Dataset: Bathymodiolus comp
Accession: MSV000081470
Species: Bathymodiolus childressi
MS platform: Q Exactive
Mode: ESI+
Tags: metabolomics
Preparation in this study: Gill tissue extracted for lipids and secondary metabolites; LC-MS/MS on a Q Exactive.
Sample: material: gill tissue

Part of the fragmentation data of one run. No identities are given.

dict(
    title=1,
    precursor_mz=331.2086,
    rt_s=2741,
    ms2=[(67.063, 2), (98.985, 14), (240.866, 3), (258.877, 18), (259.877, 2), (268.263, 12), (269.267, 79), (270.270, 11), (284.856, 6), (302.867, 21), (303.867, 3), (331.209, 100)]
)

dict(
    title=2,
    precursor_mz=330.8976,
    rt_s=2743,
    ms2=[(98.985, 15), (240.867, 3), (257.880, 2), (258.877, 18), (268.263, 15), (269.267, 100), (270.270, 9), (284.856, 6), (301.870, 2), (302.867, 24)]
)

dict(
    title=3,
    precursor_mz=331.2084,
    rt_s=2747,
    ms2=[(98.985, 18), (240.866, 3), (258.877, 21), (259.878, 2), (268.263, 12), (269.267, 88), (270.270, 13), (284.856, 6), (302.867, 26), (303.868, 2), (331.209, 100)]
)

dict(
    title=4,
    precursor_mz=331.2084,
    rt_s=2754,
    ms2=[(98.984, 15), (178.865, 2), (240.866, 4), (258.877, 24), (259.878, 2), (268.263, 12), (269.267, 81), (270.270, 13), (284.856, 7), (302.867, 28), (303.867, 3), (331.209, 100)]
)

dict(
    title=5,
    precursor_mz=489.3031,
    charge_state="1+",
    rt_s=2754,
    ms2=[(57.071, 1), (90.977, 1), (270.876, 2), (272.873, 1), (334.805, 2), (336.802, 5), (337.804, 1), (338.799, 2), (340.798, 1), (352.795, 1), (360.784, 1), (362.781, 3), (364.779, 3), (366.775, 2), (383.211, 1), (409.230, 4), (431.179, 1), (446.280, 1), (489.300, 100)]
)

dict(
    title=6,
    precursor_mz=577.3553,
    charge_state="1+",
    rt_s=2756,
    ms2=[(55.084, 1), (59.050, 3), (67.065, 11), (80.027, 2), (90.977, 7), (91.058, 2), (95.982, 1), (120.842, 1), (131.122, 2), (221.229, 2), (266.326, 2), (272.874, 7), (288.739, 2), (305.950, 2), (355.073, 2), (381.354, 3), (401.112, 2), (466.518, 2), (468.307, 2), (487.319, 2), (497.281, 8), (505.324, 2), (577.352, 100)]
)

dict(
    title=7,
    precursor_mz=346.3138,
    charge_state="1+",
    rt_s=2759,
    ms2=[(57.071, 4), (67.055, 3), (69.070, 5), (71.086, 3), (81.070, 5), (83.086, 4), (90.977, 4), (95.086, 4), (97.101, 4), (208.877, 5), (210.874, 6), (212.871, 8), (230.882, 3), (253.020, 4), (266.247, 10), (270.876, 7), (272.873, 7), (274.871, 11), (276.801, 3), (284.258, 100), (285.262, 38), (318.035, 4), (338.800, 9), (343.161, 4)]
)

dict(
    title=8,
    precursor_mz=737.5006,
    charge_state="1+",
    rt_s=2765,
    ms2=[(59.050, 3), (90.977, 13), (443.464, 3), (737.503, 100)]
)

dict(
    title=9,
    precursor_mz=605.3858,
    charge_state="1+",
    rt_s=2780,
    ms2=[(70.066, 1), (80.948, 1), (90.977, 4), (122.087, 1), (153.034, 1), (254.248, 1), (282.279, 2), (313.324, 1), (336.240, 1), (424.672, 1), (560.415, 5), (561.415, 15), (605.389, 100)]
)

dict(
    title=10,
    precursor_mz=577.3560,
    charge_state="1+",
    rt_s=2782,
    ms2=[(70.057, 1), (74.050, 1), (78.105, 1), (80.948, 2), (84.960, 1), (90.977, 6), (91.057, 2), (216.903, 1), (262.252, 2), (272.872, 8), (272.900, 2), (290.243, 3), (380.131, 1), (424.666, 2), (487.320, 3), (497.279, 11), (505.330, 2), (546.983, 2), (577.352, 100)]
)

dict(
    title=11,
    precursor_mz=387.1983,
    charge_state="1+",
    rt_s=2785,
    ms2=[(57.071, 4), (59.050, 5), (59.061, 7), (60.082, 9), (69.070, 4), (84.960, 3), (86.097, 4), (90.977, 8), (111.117, 5), (149.023, 25), (191.031, 6), (212.952, 19), (230.964, 4), (247.094, 14), (256.942, 19), (263.089, 16), (274.953, 100), (275.956, 4), (278.112, 5), (287.146, 86), (288.150, 4), (292.963, 4), (297.167, 5), (299.184, 7), (321.141, 6), (342.796, 3), (372.763, 4), (387.197, 49)]
)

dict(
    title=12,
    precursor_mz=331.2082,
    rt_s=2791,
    ms2=[(98.984, 15), (240.866, 4), (258.877, 20), (268.263, 12), (269.267, 84), (270.270, 12), (284.856, 7), (302.867, 24), (303.867, 2), (331.209, 100)]
)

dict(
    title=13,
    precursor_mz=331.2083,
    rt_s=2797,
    ms2=[(98.984, 16), (178.867, 2), (240.867, 3), (258.877, 19), (259.879, 2), (268.263, 12), (269.267, 83), (270.270, 12), (284.856, 6), (302.867, 23), (303.868, 2), (331.209, 100)]
)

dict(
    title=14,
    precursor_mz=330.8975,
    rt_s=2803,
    ms2=[(98.984, 15), (240.867, 3), (258.877, 18), (268.263, 15), (269.266, 100), (270.269, 9), (284.856, 6), (301.869, 2), (302.867, 22)]
)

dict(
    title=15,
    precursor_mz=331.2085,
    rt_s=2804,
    ms2=[(98.985, 16), (240.866, 4), (258.877, 22), (259.877, 2), (268.263, 12), (269.267, 81), (270.270, 11), (284.856, 6), (302.867, 26), (303.868, 3), (331.209, 100)]
)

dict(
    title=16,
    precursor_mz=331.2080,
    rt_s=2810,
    ms2=[(98.984, 15), (240.866, 4), (258.877, 22), (259.878, 2), (268.263, 13), (269.267, 85), (270.270, 12), (284.856, 7), (302.867, 28), (303.867, 3), (331.209, 100)]
)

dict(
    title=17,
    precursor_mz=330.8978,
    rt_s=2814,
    ms2=[(98.985, 14), (240.866, 3), (258.877, 17), (268.263, 14), (269.267, 100), (270.270, 11), (284.856, 6), (302.867, 23)]
)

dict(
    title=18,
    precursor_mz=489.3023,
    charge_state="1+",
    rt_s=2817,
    ms2=[(69.070, 1), (81.070, 1), (86.097, 1), (90.977, 1), (200.061, 1), (262.252, 2), (270.875, 1), (272.874, 1), (334.807, 2), (336.803, 5), (337.805, 1), (338.798, 2), (340.796, 2), (362.782, 3), (364.778, 2), (366.778, 2), (373.137, 1), (409.228, 5), (429.281, 1), (459.303, 1), (471.304, 15), (472.307, 3), (489.300, 100)]
)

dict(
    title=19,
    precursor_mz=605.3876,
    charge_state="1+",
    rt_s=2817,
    ms2=[(59.050, 2), (89.060, 1), (90.977, 5), (138.913, 1), (253.813, 1), (262.253, 2), (346.386, 1), (356.823, 1), (364.780, 2), (605.387, 100)]
)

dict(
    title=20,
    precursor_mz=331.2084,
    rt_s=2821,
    ms2=[(98.984, 17), (178.866, 2), (240.866, 4), (258.877, 20), (268.263, 12), (269.266, 80), (270.270, 12), (284.856, 7), (302.867, 25), (303.868, 3), (331.209, 100)]
)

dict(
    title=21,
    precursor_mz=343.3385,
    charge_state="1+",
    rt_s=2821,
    ms2=[(57.071, 5), (61.011, 4), (67.021, 5), (69.070, 4), (71.086, 4), (73.047, 8), (75.027, 13), (77.042, 14), (79.021, 6), (81.070, 4), (83.086, 5), (91.058, 30), (93.037, 38), (95.086, 4), (97.101, 7), (105.073, 14), (111.117, 4), (119.089, 7), (147.120, 4), (208.876, 9), (243.084, 6), (270.876, 8), (274.872, 8), (282.243, 100), (282.278, 10), (283.245, 10), (333.249, 5), (334.806, 4)]
)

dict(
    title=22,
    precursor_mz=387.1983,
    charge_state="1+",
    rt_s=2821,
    ms2=[(57.071, 8), (59.050, 7), (59.061, 4), (60.082, 8), (69.071, 6), (84.960, 4), (89.060, 4), (90.977, 6), (111.117, 4), (149.023, 31), (191.032, 7), (212.952, 18), (230.964, 6), (247.094, 18), (255.157, 4), (256.942, 23), (263.090, 16), (274.953, 100), (275.957, 5), (278.113, 5), (287.146, 86), (288.151, 3), (292.964, 4), (297.168, 5), (299.185, 3), (321.142, 5), (372.763, 6), (387.197, 56)]
)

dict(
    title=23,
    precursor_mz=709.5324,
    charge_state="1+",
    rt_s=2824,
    ms2=[(59.050, 2), (90.977, 6), (109.102, 1), (125.977, 1), (164.009, 1), (184.074, 2), (372.169, 1), (438.283, 10), (479.311, 2), (497.319, 9), (531.630, 1), (547.468, 2), (554.390, 2), (709.539, 100)]
)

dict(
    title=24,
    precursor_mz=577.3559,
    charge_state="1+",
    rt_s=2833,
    ms2=[(51.003, 1), (66.892, 15), (90.977, 3), (112.039, 2), (140.994, 2), (240.061, 2), (265.728, 1), (272.873, 3), (284.861, 2), (298.872, 2), (344.845, 2), (403.220, 2), (497.276, 6), (505.327, 2), (577.353, 100)]
)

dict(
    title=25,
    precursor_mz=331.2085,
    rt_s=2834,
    ms2=[(67.061, 2), (98.985, 20), (240.866, 4), (258.877, 19), (268.263, 13), (269.267, 85), (270.270, 12), (284.856, 7), (302.867, 24), (303.867, 2), (331.209, 100)]
)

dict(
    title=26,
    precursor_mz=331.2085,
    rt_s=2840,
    ms2=[(98.985, 17), (240.866, 3), (258.877, 18), (259.878, 2), (268.263, 12), (269.267, 77), (270.270, 11), (284.856, 7), (302.867, 23), (303.868, 2), (331.209, 100)]
)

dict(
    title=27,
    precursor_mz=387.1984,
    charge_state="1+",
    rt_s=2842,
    ms2=[(57.071, 7), (59.050, 7), (59.061, 3), (60.082, 7), (69.071, 5), (84.960, 4), (90.977, 7), (111.117, 4), (149.023, 24), (191.032, 6), (212.952, 19), (230.964, 5), (247.094, 17), (256.942, 19), (263.089, 16), (274.953, 100), (275.957, 5), (278.113, 5), (287.146, 88), (288.150, 4), (297.168, 4), (321.141, 6), (328.772, 4), (372.761, 5), (387.197, 53)]
)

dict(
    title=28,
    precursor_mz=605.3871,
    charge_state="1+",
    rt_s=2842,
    ms2=[(80.948, 1), (90.977, 4), (202.200, 1), (300.100, 1), (359.872, 1), (364.781, 1), (444.246, 1), (605.387, 100)]
)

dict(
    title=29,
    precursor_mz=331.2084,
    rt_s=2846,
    ms2=[(98.985, 15), (240.866, 4), (258.877, 22), (268.263, 12), (269.267, 84), (270.270, 13), (284.856, 7), (302.867, 26), (303.867, 2), (331.209, 100)]
)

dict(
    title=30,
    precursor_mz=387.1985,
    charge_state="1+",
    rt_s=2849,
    ms2=[(57.071, 6), (59.050, 6), (59.061, 4), (60.082, 7), (69.071, 5), (71.086, 3), (84.960, 4), (90.977, 7), (111.117, 3), (149.023, 24), (191.032, 6), (212.952, 21), (230.964, 4), (247.094, 18), (256.942, 21), (263.089, 17), (274.953, 100), (275.957, 5), (278.111, 6), (287.146, 82), (288.151, 5), (292.964, 4), (297.169, 5), (321.141, 7), (342.796, 3), (344.846, 4), (372.762, 5), (387.197, 45)]
)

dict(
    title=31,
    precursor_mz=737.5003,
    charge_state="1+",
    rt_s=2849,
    ms2=[(59.050, 3), (90.977, 8), (137.162, 2), (182.019, 2), (184.073, 13), (423.465, 2), (634.710, 2), (664.234, 2), (737.503, 100)]
)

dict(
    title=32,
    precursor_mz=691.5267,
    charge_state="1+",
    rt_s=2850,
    ms2=[(59.050, 6), (80.948, 2), (90.977, 3), (157.101, 2), (193.242, 1), (209.132, 2), (223.148, 2), (247.149, 3), (302.867, 1), (435.286, 17), (436.289, 2), (509.914, 2), (649.678, 2), (676.505, 5), (691.525, 100)]
)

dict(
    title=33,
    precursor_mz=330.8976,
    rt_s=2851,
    ms2=[(98.985, 16), (240.866, 3), (258.877, 17), (268.263, 14), (269.267, 100), (270.270, 10), (284.856, 6), (302.867, 23)]
)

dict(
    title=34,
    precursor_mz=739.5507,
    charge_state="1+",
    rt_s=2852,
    ms2=[(86.097, 5), (90.977, 30), (184.073, 60), (195.003, 19), (413.262, 6), (739.549, 100)]
)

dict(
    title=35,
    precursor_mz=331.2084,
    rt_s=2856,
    ms2=[(98.985, 15), (178.866, 2), (240.867, 4), (258.877, 20), (259.878, 2), (268.263, 12), (269.267, 77), (270.270, 11), (284.856, 7), (302.867, 24), (303.867, 2), (331.209, 100)]
)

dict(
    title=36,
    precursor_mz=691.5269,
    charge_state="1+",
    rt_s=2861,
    ms2=[(59.050, 21), (81.070, 5), (90.977, 17), (104.970, 5), (147.963, 4), (275.985, 4), (282.743, 4), (369.972, 5), (435.289, 24), (549.480, 5), (691.525, 100)]
)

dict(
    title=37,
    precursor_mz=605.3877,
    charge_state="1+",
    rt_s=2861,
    ms2=[(59.050, 1), (89.060, 1), (90.977, 5), (92.926, 1), (94.887, 1), (301.733, 1), (364.782, 1), (605.388, 100)]
)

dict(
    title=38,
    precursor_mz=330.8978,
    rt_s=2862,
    ms2=[(98.985, 17), (240.866, 3), (258.877, 17), (268.263, 15), (269.267, 100), (270.270, 10), (284.856, 6), (301.870, 2), (302.867, 21)]
)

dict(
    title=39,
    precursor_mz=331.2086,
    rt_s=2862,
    ms2=[(98.985, 17), (178.866, 2), (240.866, 4), (258.877, 20), (259.878, 2), (268.263, 11), (269.267, 78), (270.270, 11), (284.856, 7), (302.867, 25), (303.867, 3), (331.209, 100)]
)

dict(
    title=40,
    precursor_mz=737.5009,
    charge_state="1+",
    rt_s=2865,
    ms2=[(90.977, 7), (184.074, 12), (376.996, 2), (590.166, 2), (737.504, 100)]
)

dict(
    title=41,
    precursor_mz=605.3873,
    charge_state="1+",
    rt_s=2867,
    ms2=[(90.977, 5), (106.094, 1), (132.165, 1), (284.720, 1), (311.784, 1), (366.778, 2), (392.696, 1), (522.682, 1), (605.387, 100)]
)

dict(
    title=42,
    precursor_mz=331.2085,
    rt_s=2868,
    ms2=[(98.985, 15), (240.867, 4), (258.877, 23), (259.877, 2), (268.263, 12), (269.267, 85), (270.270, 12), (284.856, 7), (302.867, 27), (303.867, 2), (331.209, 100)]
)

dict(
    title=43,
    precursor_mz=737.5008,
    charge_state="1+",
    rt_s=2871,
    ms2=[(59.050, 2), (67.018, 12), (90.977, 7), (184.074, 6), (209.130, 1), (292.710, 2), (351.650, 2), (606.929, 2), (737.504, 100)]
)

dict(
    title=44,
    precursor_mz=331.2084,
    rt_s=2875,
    ms2=[(98.985, 17), (178.867, 2), (240.866, 3), (258.877, 22), (268.263, 12), (269.267, 78), (270.270, 12), (284.856, 7), (302.867, 27), (303.867, 2), (331.209, 100)]
)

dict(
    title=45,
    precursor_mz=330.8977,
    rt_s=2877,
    ms2=[(98.985, 14), (240.866, 3), (258.877, 20), (268.263, 14), (269.267, 100), (270.270, 9), (284.856, 7), (302.867, 23)]
)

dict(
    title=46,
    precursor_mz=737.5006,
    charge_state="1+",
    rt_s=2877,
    ms2=[(59.050, 4), (60.926, 1), (67.055, 13), (83.075, 1), (84.998, 2), (90.977, 3), (159.107, 1), (184.074, 7), (737.504, 100)]
)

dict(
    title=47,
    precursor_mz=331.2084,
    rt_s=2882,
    ms2=[(98.985, 14), (240.866, 3), (258.877, 20), (268.263, 11), (269.267, 79), (270.270, 12), (284.856, 6), (302.867, 23), (303.868, 2), (331.209, 100)]
)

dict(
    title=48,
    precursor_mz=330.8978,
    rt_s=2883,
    ms2=[(98.985, 16), (240.867, 2), (258.877, 16), (268.263, 15), (269.267, 100), (270.270, 10), (284.856, 5), (302.867, 18)]
)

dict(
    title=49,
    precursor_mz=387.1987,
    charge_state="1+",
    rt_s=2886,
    ms2=[(57.071, 6), (59.050, 7), (59.061, 4), (60.082, 9), (69.071, 5), (84.960, 4), (90.977, 9), (111.117, 5), (149.023, 29), (191.031, 5), (212.952, 20), (230.963, 5), (247.094, 18), (255.157, 3), (256.942, 22), (263.089, 20), (274.953, 100), (275.956, 8), (278.114, 5), (278.869, 3), (287.146, 94), (288.150, 4), (292.964, 5), (297.168, 6), (321.142, 5), (342.796, 2), (372.762, 5), (387.197, 51)]
)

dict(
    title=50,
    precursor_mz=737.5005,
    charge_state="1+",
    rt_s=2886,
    ms2=[(58.910, 42), (59.050, 49), (68.911, 36), (80.948, 38), (90.977, 95), (149.859, 40), (174.984, 41), (184.074, 100)]
)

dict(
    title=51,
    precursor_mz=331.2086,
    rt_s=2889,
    ms2=[(98.985, 17), (178.866, 2), (240.866, 4), (258.877, 23), (259.878, 2), (268.263, 13), (269.267, 83), (270.270, 11), (284.856, 8), (302.867, 26), (303.868, 2), (331.209, 100)]
)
